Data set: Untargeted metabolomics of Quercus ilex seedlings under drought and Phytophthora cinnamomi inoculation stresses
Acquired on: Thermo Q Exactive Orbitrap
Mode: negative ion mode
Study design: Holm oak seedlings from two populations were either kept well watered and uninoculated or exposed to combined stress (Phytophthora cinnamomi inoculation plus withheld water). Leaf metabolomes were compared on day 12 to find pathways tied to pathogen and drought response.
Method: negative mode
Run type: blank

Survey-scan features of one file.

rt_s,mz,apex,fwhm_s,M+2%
807,391.8397,8.4e5,45,-
807,563.7700,3.4e5,39,-
807,194.8732,2.2e5,18,-
807,393.7876,1.8e5,17,-
807,243.8957,3.0e5,26,-
807,200.9401,1.8e5,11,-
808,96.9661,9.9e5,5,-
808,101.9407,2.6e5,40,-
808,190.9043,1.7e5,16,-
808,112.4196,7.6e5,7,-
808,113.5547,6.4e5,2,-
808,354.8498,4.6e5,36,-
808,97.4223,3.2e5,9,-
808,307.8835,1.9e5,16,-
808,112.4183,5.2e5,2,-
808,96.5193,2.9e5,4,-
808,194.9551,1.8e5,3,-
808,490.7567,1.5e5,15,-
808,510.8581,1.5e5,32,-
809,453.7669,1.7e5,8,-
809,541.7880,3.0e5,35,-
809,273.8895,1.5e5,9,-
809,113.5561,7.1e5,3,-
809,113.5536,3.7e5,4,-
809,334.8505,2.6e5,38,-
809,301.8840,1.7e5,16,-
809,341.3366,1.5e5,7,-
810,240.8586,1.5e5,13,-
810,75.0086,6.6e5,31,-
810,512.7383,1.6e5,19,-
811,242.8931,3.1e5,25,-
811,194.9556,1.7e5,6,-
811,292.8747,2.1e5,16,-
812,242.8593,2.1e5,13,-
812,296.8458,3.1e5,13,-
812,349.8239,2.2e5,27,-
812,164.8951,2.0e5,35,-
814,97.4231,2.3e5,3,-
814,113.5556,7.7e5,4,-
814,239.8599,1.8e5,26,-
815,89.0243,1.1e6,27,-
815,112.4199,7.5e5,1,-
815,205.9016,4.0e5,54,-
815,96.5200,3.0e5,3,-
815,365.8273,1.7e5,3,-
816,98.9736,1.2e6,24,-
816,188.8873,1.5e5,5,-
817,112.9815,2.4e6,7,-
817,236.8608,1.5e5,18,-
818,112.4216,3.3e5,5,-
818,113.0245,3.3e5,2,-
819,112.4183,3.5e5,3,-
819,158.8928,1.6e5,15,-
819,112.4204,6.7e5,4,-
819,113.0247,2.0e5,3,-
819,112.9732,2.1e5,2,-
820,270.8796,1.5e5,21,-
820,242.8933,2.3e5,16,-
820,208.9346,2.1e5,32,-
820,112.4194,7.4e5,4,-
820,113.5552,7.3e5,3,-
820,96.5200,3.0e5,3,-
822,113.5561,3.9e5,3,-
822,293.8538,3.1e5,29,-
824,345.8243,3.5e5,35,-
824,309.8699,1.6e5,21,-
825,247.8482,5.8e5,42,-
825,112.4193,4.2e5,2,-
825,98.9641,1.7e5,31,-
826,242.8939,1.9e5,1,-
827,112.4204,5.1e5,3,-
827,97.4222,2.1e5,3,-
829,97.9593,1.6e5,24,-
829,132.8676,2.8e6,4,-
829,98.9557,7.7e5,23,-
829,639.7646,1.5e5,17,-
830,315.8351,2.1e5,35,-
830,113.5574,1.5e5,11,-
831,75.0086,6.2e5,4,-
831,96.5211,1.5e5,2,-
832,112.4220,4.0e5,2,-
832,89.0243,1.1e6,5,-
833,164.9473,5.5e5,29,-
833,96.5188,2.4e5,2,-
833,191.0194,1.8e5,33,-
833,242.8938,1.8e5,7,-
834,113.5547,8.4e5,5,-
834,112.4201,8.2e5,5,-
834,96.5200,3.0e5,4,-
836,194.9272,1.7e5,12,-
837,75.0086,6.4e5,2,-
837,113.5552,7.9e5,2,-
839,89.0243,1.1e6,5,-
839,98.9736,1.1e6,3,-
841,113.5564,4.7e5,4,-
841,112.4197,7.5e5,2,-
841,97.4224,2.7e5,4,-
842,113.0115,1.6e5,5,-
842,113.5550,7.5e5,4,-
842,96.5202,2.3e5,2,-
